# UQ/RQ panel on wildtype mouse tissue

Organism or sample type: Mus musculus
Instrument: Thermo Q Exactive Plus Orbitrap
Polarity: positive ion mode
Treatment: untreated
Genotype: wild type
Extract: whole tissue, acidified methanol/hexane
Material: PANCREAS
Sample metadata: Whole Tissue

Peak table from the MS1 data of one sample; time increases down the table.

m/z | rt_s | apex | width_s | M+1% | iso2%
815.536 | 113 | 2.6e4 | 4 | - | -
833.586 | 113 | 2.5e4 | 2 | - | -
874.516 | 113 | 2.2e4 | 3 | - | -
760.218 | 113 | 1.5e4 | 36 | - | -
878.566 | 113 | 1.7e4 | 6 | - | -
912.553 | 113 | 1.7e4 | 26 | - | -
748.539 | 114 | 3.7e4 | 16 | - | -
749.518 | 114 | 2.7e4 | 8 | - | -
877.556 | 114 | 1.7e4 | 3 | - | -
907.611 | 114 | 2.2e4 | 3 | - | -
868.500 | 114 | 1.6e4 | 2 | - | -
774.552 | 114 | 2.4e4 | 4 | - | -
874.527 | 114 | 1.9e4 | 3 | - | -
900.549 | 114 | 1.7e4 | 19 | - | -
744.832 | 114 | 1.6e4 | 6 | - | -
839.547 | 115 | 3.2e4 | 6 | - | -
903.570 | 115 | 2.2e4 | 11 | - | -
744.831 | 116 | 1.7e4 | 1 | - | -
722.509 | 116 | 1.9e4 | 5 | - | -
826.552 | 116 | 1.5e4 | 1 | - | -
805.554 | 117 | 2.5e4 | 3 | - | -
749.535 | 117 | 1.6e4 | 2 | - | -
757.552 | 117 | 2.5e4 | 1 | - | -
877.566 | 117 | 1.8e4 | 1 | - | -
868.497 | 117 | 1.6e4 | 2 | - | -
829.514 | 117 | 1.6e4 | 2 | - | -
768.846 | 117 | 2.0e4 | 3 | - | -
799.549 | 117 | 1.9e4 | 5 | - | -
805.558 | 118 | 3.2e4 | 59 | - | -
815.537 | 118 | 2.6e4 | 2 | - | -
864.560 | 118 | 2.5e4 | 6 | - | -
878.560 | 118 | 1.6e4 | 2 | - | -
835.620 | 118 | 3.5e4 | 11 | - | -
765.521 | 118 | 2.0e4 | 2 | - | -
862.532 | 118 | 1.7e4 | 2 | - | -
868.492 | 118 | 1.5e4 | 1 | - | -
820.575 | 118 | 2.4e4 | 9 | - | -
829.526 | 118 | 1.6e4 | 3 | - | -
890.588 | 118 | 2.5e4 | 9 | - | -
877.554 | 118 | 1.6e4 | 1 | - | -
874.527 | 119 | 1.7e4 | 2 | - | -
779.572 | 119 | 1.8e4 | 1 | - | -
775.548 | 119 | 1.5e4 | 3 | - | -
907.593 | 119 | 2.1e4 | 3 | - | -
764.605 | 119 | 1.6e4 | 2 | - | -
798.603 | 120 | 3.1e4 | 4 | - | -
874.506 | 120 | 1.9e4 | 2 | - | -
764.509 | 120 | 3.4e4 | 13 | - | -
881.591 | 120 | 1.5e4 | 22 | - | -
828.516 | 120 | 3.1e4 | 3 | - | -
874.523 | 120 | 1.8e4 | 8 | - | -
907.593 | 120 | 1.8e4 | 1 | - | -
820.569 | 120 | 1.8e4 | 1 | - | -
843.674 | 120 | 1.7e4 | 5 | - | -
815.537 | 121 | 2.8e4 | 3 | - | -
832.244 | 121 | 1.6e4 | 25 | - | -
749.532 | 121 | 2.2e4 | 2 | - | -
861.529 | 121 | 2.3e4 | 14 | - | -
758.209 | 121 | 1.7e4 | 4 | - | -
757.554 | 122 | 2.8e4 | 2 | - | -
820.584 | 122 | 2.1e4 | 4 | - | -
870.555 | 122 | 1.6e4 | 5 | - | -
799.542 | 122 | 1.9e4 | 2 | - | -
844.491 | 122 | 1.6e4 | 8 | - | -
862.531 | 122 | 2.0e4 | 12 | - | -
830.552 | 123 | 3.5e4 | 26 | - | -
798.587 | 123 | 2.8e4 | 2 | - | -
717.531 | 123 | 2.5e4 | 32 | - | -
864.550 | 123 | 2.1e4 | 2 | - | -
842.687 | 123 | 2.1e4 | 3 | - | -
820.571 | 123 | 1.8e4 | 2 | - | -
848.540 | 123 | 2.0e4 | 1 | - | -
856.530 | 123 | 1.6e4 | 8 | - | -
744.831 | 123 | 1.9e4 | 15 | - | -
907.609 | 124 | 2.4e4 | 3 | - | -
890.581 | 124 | 2.2e4 | 5 | - | -
877.556 | 124 | 1.9e4 | 8 | - | -
890.592 | 124 | 1.9e4 | 2 | - | -
928.584 | 124 | 1.6e4 | 4 | - | -
817.669 | 125 | 3.9e4 | 1 | - | -
907.589 | 125 | 1.8e4 | 3 | - | -
868.502 | 125 | 1.6e4 | 4 | - | -
848.549 | 125 | 1.6e4 | 3 | - | -
758.342 | 125 | 1.6e4 | 7 | - | -
799.555 | 126 | 1.6e4 | 11 | - | -
764.509 | 126 | 3.4e4 | 15 | - | -
842.509 | 126 | 2.7e4 | 8 | - | -
748.549 | 126 | 3.3e4 | 2 | - | -
798.602 | 126 | 3.1e4 | 6 | - | -
815.536 | 126 | 2.2e4 | 5 | - | -
819.596 | 126 | 2.4e4 | 1 | - | -
701.528 | 126 | 2.1e4 | 28 | - | -
903.571 | 126 | 1.7e4 | 5 | - | -
854.574 | 127 | 1.8e4 | 5 | - | -
878.567 | 127 | 1.7e4 | 8 | - | -
828.509 | 127 | 3.3e4 | 7 | - | -
864.557 | 127 | 2.4e4 | 14 | - | -
802.537 | 127 | 1.6e4 | 2 | - | -
907.616 | 128 | 2.3e4 | 2 | - | -
749.518 | 128 | 2.6e4 | 8 | - | -
824.583 | 128 | 1.6e4 | 1 | - | -
835.628 | 128 | 2.9e4 | 1 | - | -
931.527 | 128 | 2.0e4 | 13 | - | -
839.546 | 129 | 3.4e4 | 31 | - | -
680.477 | 129 | 2.1e4 | 3 | - | -
775.548 | 129 | 1.6e4 | 8 | - | -
802.550 | 129 | 1.5e4 | 1 | - | -
815.553 | 129 | 2.4e4 | 2 | - | -
903.570 | 129 | 2.1e4 | 13 | - | -
722.511 | 129 | 1.9e4 | 23 | - | -
744.277 | 130 | 1.9e4 | 54 | 75 | -
815.539 | 130 | 2.4e4 | 1 | - | -
878.568 | 130 | 1.6e4 | 4 | - | -
890.587 | 130 | 2.4e4 | 12 | - | -
764.524 | 131 | 2.2e4 | 2 | - | -
831.559 | 131 | 1.6e4 | 15 | - | -
884.524 | 131 | 2.3e4 | 32 | - | -
854.574 | 131 | 1.6e4 | 5 | - | -
927.516 | 131 | 1.6e4 | 10 | - | -
907.614 | 131 | 2.4e4 | 3 | - | -
828.512 | 132 | 3.3e4 | 8 | - | -
764.616 | 132 | 1.5e4 | 2 | - | -
803.541 | 132 | 1.5e4 | 1 | - | -
765.532 | 132 | 2.0e4 | 12 | - | -
881.591 | 132 | 1.5e4 | 5 | - | -
802.538 | 132 | 1.7e4 | 2 | - | -
815.538 | 132 | 2.5e4 | 2 | - | -
748.539 | 132 | 3.6e4 | 5 | - | -
798.585 | 132 | 2.5e4 | 2 | - | -
820.578 | 132 | 2.5e4 | 7 | - | -
870.549 | 133 | 1.8e4 | 6 | - | -
758.210 | 133 | 1.8e4 | 18 | - | -
665.460 | 133 | 2.1e4 | 2 | - | -
900.549 | 133 | 1.6e4 | 22 | - | -
779.569 | 133 | 2.4e4 | 14 | - | -
749.516 | 133 | 2.2e4 | 8 | - | -
852.516 | 133 | 2.1e4 | 4 | - | -
848.549 | 133 | 2.0e4 | 9 | - | -
842.527 | 133 | 2.0e4 | 2 | - | -
854.566 | 133 | 1.5e4 | 1 | - | -
626.525 | 134 | 2.3e4 | 2 | - | -
931.524 | 134 | 1.7e4 | 3 | - | -
907.612 | 134 | 2.2e4 | 1 | - | -
864.555 | 135 | 2.3e4 | 18 | - | -
878.563 | 135 | 1.5e4 | 2 | - | -
738.539 | 135 | 2.9e4 | 30 | - | -
798.598 | 135 | 2.6e4 | 1 | - | -
854.568 | 135 | 1.6e4 | 3 | - | -
833.587 | 135 | 3.2e4 | 20 | - | -
779.567 | 135 | 2.0e4 | 1 | - | -
878.570 | 135 | 1.8e4 | 3 | - | -
861.529 | 135 | 2.2e4 | 11 | - | -
798.585 | 136 | 2.4e4 | 1 | - | -
829.525 | 136 | 1.5e4 | 7 | - | -
852.503 | 136 | 2.2e4 | 7 | - | -
868.502 | 136 | 1.5e4 | 3 | - | -
802.548 | 136 | 2.1e4 | 2 | - | -
779.577 | 136 | 2.1e4 | 3 | - | -
874.523 | 137 | 2.3e4 | 13 | - | -
835.620 | 137 | 3.4e4 | 5 | - | -
676.524 | 137 | 2.9e4 | 59 | - | -
774.549 | 137 | 2.8e4 | 19 | - | -
764.522 | 137 | 2.5e4 | 2 | - | -
928.597 | 137 | 1.8e4 | 1 | - | -
798.607 | 137 | 2.8e4 | 2 | - | -
881.593 | 137 | 1.6e4 | 3 | - | -
774.527 | 137 | 3.2e4 | 3 | - | -
907.591 | 137 | 2.5e4 | 7 | - | -
677.526 | 137 | 1.5e4 | 28 | - | -
802.538 | 138 | 1.9e4 | 2 | 68 | -
764.509 | 138 | 2.7e4 | 8 | - | -
890.578 | 138 | 2.3e4 | 3 | - | -
820.578 | 139 | 2.1e4 | 4 | - | -
865.561 | 139 | 1.5e4 | 6 | - | -
798.584 | 139 | 2.5e4 | 2 | - | -
749.533 | 139 | 1.6e4 | 1 | - | -
744.775 | 139 | 1.6e4 | 18 | - | -
862.532 | 140 | 1.9e4 | 16 | - | -
749.520 | 140 | 2.3e4 | 1 | - | -
877.568 | 140 | 2.1e4 | 1 | - | -
768.846 | 140 | 1.6e4 | 3 | - | -
802.531 | 140 | 2.0e4 | 5 | - | -
820.573 | 141 | 2.3e4 | 2 | - | -
857.527 | 141 | 1.6e4 | 1 | - | -
861.527 | 141 | 2.4e4 | 5 | - | -
842.510 | 141 | 2.4e4 | 7 | - | -
861.518 | 141 | 2.1e4 | 1 | - | -
854.563 | 141 | 1.6e4 | 5 | - | -
799.552 | 142 | 1.6e4 | 5 | - | -
749.532 | 142 | 1.6e4 | 1 | - | -
798.584 | 142 | 2.6e4 | 2 | - | -
848.547 | 142 | 2.0e4 | 4 | - | -
870.551 | 142 | 1.9e4 | 3 | - | -
903.566 | 142 | 1.6e4 | 1 | - | -
775.550 | 142 | 1.6e4 | 2 | - | -
835.618 | 143 | 3.3e4 | 4 | - | -
758.798 | 143 | 1.8e4 | 30 | - | -
843.521 | 143 | 1.6e4 | 14 | - | -
842.506 | 143 | 2.3e4 | 2 | - | -
852.507 | 143 | 2.0e4 | 13 | - | -
744.831 | 143 | 2.0e4 | 21 | - | -
878.559 | 143 | 1.6e4 | 1 | - | -
774.526 | 143 | 3.0e4 | 2 | - | -
861.527 | 143 | 2.7e4 | 8 | - | -
830.551 | 143 | 2.7e4 | 12 | - | -
749.535 | 143 | 1.7e4 | 1 | - | -
878.565 | 144 | 1.9e4 | 8 | - | -
870.556 | 144 | 1.5e4 | 1 | - | -
749.518 | 144 | 2.5e4 | 2 | - | -
931.524 | 144 | 2.1e4 | 91 | - | -
775.532 | 145 | 2.0e4 | 1 | - | -
708.509 | 145 | 2.8e4 | 38 | - | -
907.590 | 145 | 2.2e4 | 3 | - | -
880.603 | 145 | 3.3e4 | 70 | - | -
815.557 | 145 | 2.2e4 | 2 | - | -
874.529 | 145 | 2.0e4 | 3 | - | -
835.629 | 146 | 2.7e4 | 2 | - | -
864.540 | 146 | 2.0e4 | 1 | - | -
748.538 | 146 | 3.5e4 | 12 | 47 | -
820.581 | 146 | 2.3e4 | 4 | - | -
907.615 | 146 | 2.1e4 | 1 | - | -
799.546 | 146 | 1.7e4 | 3 | - | -
779.574 | 146 | 2.5e4 | 8 | - | -
765.533 | 146 | 1.7e4 | 3 | - | -
890.576 | 147 | 2.1e4 | 4 | - | -
802.538 | 147 | 2.1e4 | 5 | - | -
868.510 | 147 | 1.7e4 | 9 | - | -
862.521 | 147 | 1.6e4 | 1 | - | -
775.548 | 147 | 1.6e4 | 4 | - | -
600.506 | 148 | 2.2e4 | 11 | - | -
774.525 | 148 | 3.7e4 | 3 | - | -
798.584 | 148 | 2.3e4 | 6 | - | -
805.549 | 149 | 2.3e4 | 2 | - | -
903.565 | 149 | 1.7e4 | 7 | - | -
890.585 | 149 | 2.2e4 | 1 | - | -
802.545 | 149 | 1.7e4 | 1 | - | -
815.543 | 149 | 2.6e4 | 6 | - | -
907.614 | 149 | 2.5e4 | 5 | - | -
874.510 | 149 | 1.6e4 | 2 | - | -
749.518 | 149 | 2.3e4 | 2 | - | -
709.510 | 149 | 1.5e4 | 5 | - | -
864.554 | 150 | 2.2e4 | 82 | - | -
779.571 | 150 | 2.2e4 | 2 | - | -
775.531 | 150 | 2.1e4 | 1 | - | -
890.575 | 150 | 1.9e4 | 1 | - | -
748.539 | 150 | 3.0e4 | 2 | - | -
774.547 | 151 | 3.3e4 | 3 | - | -
820.576 | 151 | 2.2e4 | 7 | - | -
802.528 | 151 | 2.0e4 | 1 | - | -
828.514 | 151 | 2.8e4 | 1 | - | -
797.593 | 151 | 2.6e4 | 3 | - | -
842.508 | 151 | 2.4e4 | 2 | - | -
854.579 | 151 | 1.6e4 | 2 | - | -
708.513 | 151 | 2.7e4 | 2 | - | -
799.542 | 151 | 1.6e4 | 1 | - | -
890.589 | 152 | 2.0e4 | 2 | - | -
830.556 | 152 | 2.6e4 | 1 | - | -
764.505 | 152 | 2.5e4 | 6 | - | -
843.520 | 152 | 1.5e4 | 25 | - | -
748.538 | 153 | 2.8e4 | 2 | - | -
775.532 | 153 | 2.4e4 | 2 | - | -
842.510 | 153 | 2.7e4 | 2 | - | -
805.555 | 153 | 2.3e4 | 3 | - | -
874.532 | 153 | 1.7e4 | 1 | - | -
900.545 | 153 | 1.7e4 | 22 | - | -
815.551 | 153 | 2.9e4 | 3 | - | -
875.514 | 153 | 1.5e4 | 1 | - | -
749.517 | 154 | 2.3e4 | 2 | - | -
878.567 | 154 | 1.8e4 | 3 | - | -
927.516 | 154 | 1.6e4 | 8 | - | -
848.542 | 154 | 1.6e4 | 2 | - | -
926.527 | 154 | 1.9e4 | 1 | - | -
830.546 | 154 | 2.1e4 | 2 | - | -
774.548 | 154 | 3.3e4 | 3 | - | -
805.560 | 154 | 2.3e4 | 1 | - | -
744.831 | 154 | 1.7e4 | 6 | - | -
749.532 | 154 | 1.6e4 | 8 | - | -
942.488 | 154 | 1.6e4 | 10 | - | -
842.523 | 154 | 2.3e4 | 1 | - | -
874.525 | 155 | 1.6e4 | 2 | - | -
748.541 | 155 | 2.4e4 | 1 | - | -
820.584 | 155 | 2.1e4 | 4 | - | -
727.545 | 155 | 2.6e4 | 24 | - | -
830.551 | 155 | 2.8e4 | 14 | 49 | -
842.511 | 155 | 2.7e4 | 2 | - | -
890.584 | 155 | 2.3e4 | 4 | - | -
852.507 | 156 | 1.9e4 | 2 | - | -
848.549 | 156 | 2.0e4 | 8 | - | -
835.627 | 156 | 2.7e4 | 3 | - | -
842.524 | 156 | 2.0e4 | 1 | - | -
829.527 | 156 | 1.8e4 | 2 | - | -
833.586 | 156 | 3.2e4 | 17 | - | -
799.549 | 156 | 1.5e4 | 6 | - | -
774.527 | 157 | 3.9e4 | 3 | - | -
877.559 | 157 | 2.2e4 | 4 | - | -
805.558 | 157 | 2.9e4 | 12 | - | -
775.547 | 157 | 2.1e4 | 4 | - | -
819.591 | 157 | 3.4e4 | 76 | - | -
802.535 | 157 | 2.5e4 | 11 | - | -
852.510 | 157 | 1.7e4 | 8 | - | -
903.585 | 158 | 2.5e4 | 6 | - | -
862.518 | 158 | 1.8e4 | 2 | - | -
842.511 | 159 | 2.5e4 | 2 | - | -
907.611 | 159 | 2.1e4 | 1 | - | -
878.567 | 159 | 1.7e4 | 1 | - | -
758.797 | 159 | 1.7e4 | 9 | - | -
748.537 | 159 | 2.8e4 | 2 | - | -
749.517 | 159 | 2.1e4 | 3 | - | -
828.514 | 160 | 2.9e4 | 9 | - | -
861.537 | 160 | 2.3e4 | 1 | - | -
877.569 | 160 | 1.9e4 | 2 | 81 | -
758.210 | 160 | 1.8e4 | 29 | - | -
820.574 | 160 | 2.1e4 | 3 | - | -
903.568 | 160 | 2.1e4 | 3 | - | -
799.548 | 161 | 1.5e4 | 3 | - | -
600.504 | 161 | 2.2e4 | 21 | - | -
798.609 | 161 | 2.2e4 | 2 | - | -
774.527 | 161 | 3.8e4 | 2 | - | -
631.560 | 162 | 1.5e4 | 23 | - | -
852.522 | 162 | 1.9e4 | 2 | - | -
912.551 | 162 | 1.6e4 | 21 | - | -
907.589 | 162 | 1.9e4 | 6 | - | -
878.573 | 162 | 1.7e4 | 2 | - | -
764.507 | 162 | 2.7e4 | 14 | - | -
815.554 | 162 | 2.4e4 | 3 | - | -
865.571 | 163 | 1.7e4 | 5 | - | -
874.529 | 163 | 2.0e4 | 9 | - | -
844.609 | 163 | 1.6e4 | 1 | - | -
749.519 | 163 | 1.9e4 | 2 | - | -
764.525 | 163 | 2.7e4 | 3 | - | -
748.537 | 163 | 2.4e4 | 4 | 67 | -
798.590 | 163 | 2.4e4 | 1 | - | -
802.537 | 163 | 1.7e4 | 4 | - | -
842.525 | 164 | 2.0e4 | 3 | - | -
884.525 | 164 | 1.8e4 | 4 | - | -
775.534 | 164 | 2.7e4 | 10 | - | -
877.562 | 164 | 2.2e4 | 4 | - | -
815.539 | 164 | 2.3e4 | 1 | - | -
665.463 | 164 | 1.8e4 | 5 | - | -
765.533 | 164 | 1.7e4 | 13 | - | -
798.584 | 165 | 2.1e4 | 2 | - | -
798.607 | 165 | 2.3e4 | 2 | - | -
928.578 | 165 | 1.6e4 | 3 | - | -
878.564 | 166 | 1.7e4 | 4 | - | -
748.579 | 166 | 2.8e4 | 1 | - | -
749.518 | 166 | 1.9e4 | 2 | - | -
842.508 | 166 | 2.3e4 | 3 | - | -
903.585 | 166 | 2.3e4 | 5 | - | -
749.534 | 167 | 1.5e4 | 1 | - | -
877.560 | 167 | 2.0e4 | 1 | - | -
805.553 | 167 | 1.9e4 | 1 | - | -
802.526 | 167 | 1.8e4 | 1 | - | -
842.525 | 167 | 1.7e4 | 1 | - | -
798.585 | 167 | 2.3e4 | 4 | - | -
833.595 | 167 | 2.3e4 | 2 | - | -
868.522 | 167 | 1.5e4 | 10 | - | -
907.589 | 168 | 1.9e4 | 4 | - | -
852.518 | 168 | 1.6e4 | 1 | - | -
748.539 | 168 | 2.5e4 | 3 | - | -
774.527 | 168 | 4.4e4 | 7 | - | -
903.589 | 169 | 2.2e4 | 2 | - | -
842.511 | 169 | 2.4e4 | 4 | - | -
805.565 | 169 | 2.0e4 | 2 | - | -
661.528 | 169 | 1.7e4 | 12 | - | -
744.831 | 169 | 1.5e4 | 4 | - | -
764.523 | 169 | 2.4e4 | 3 | - | -
912.550 | 169 | 1.6e4 | 4 | - | -
815.556 | 169 | 2.4e4 | 1 | - | -
749.517 | 170 | 2.2e4 | 2 | - | -
802.526 | 170 | 2.0e4 | 3 | - | -
774.549 | 170 | 3.7e4 | 1 | - | -
903.568 | 170 | 2.3e4 | 2 | - | -
805.557 | 170 | 2.1e4 | 9 | - | -
774.526 | 171 | 4.4e4 | 2 | - | -
828.512 | 171 | 2.8e4 | 7 | - | -
815.539 | 171 | 2.4e4 | 2 | - | -
749.535 | 171 | 1.5e4 | 2 | - | -
890.588 | 171 | 2.5e4 | 4 | - | -
903.587 | 171 | 2.3e4 | 7 | - | -
848.552 | 171 | 2.0e4 | 15 | - | -
903.566 | 172 | 1.7e4 | 1 | - | -
877.563 | 172 | 2.2e4 | 7 | - | -
741.527 | 172 | 1.6e4 | 6 | - | -
907.590 | 172 | 1.8e4 | 3 | - | -
749.517 | 172 | 1.8e4 | 2 | - | -
820.574 | 172 | 2.3e4 | 7 | - | -
775.538 | 172 | 2.8e4 | 4 | - | -
830.552 | 173 | 2.4e4 | 31 | 48 | -
803.538 | 173 | 1.7e4 | 13 | - | -
774.549 | 173 | 4.2e4 | 1 | - | -
722.508 | 173 | 1.5e4 | 13 | - | -
749.533 | 173 | 1.5e4 | 2 | - | -
738.537 | 173 | 1.7e4 | 18 | - | -
890.574 | 174 | 1.5e4 | 1 | - | -
907.588 | 174 | 1.9e4 | 2 | - | -
717.533 | 174 | 1.6e4 | 31 | - | -
654.554 | 175 | 1.6e4 | 9 | - | -
802.538 | 175 | 1.9e4 | 8 | - | -
862.522 | 175 | 1.7e4 | 2 | - | -
774.548 | 175 | 3.7e4 | 2 | - | -
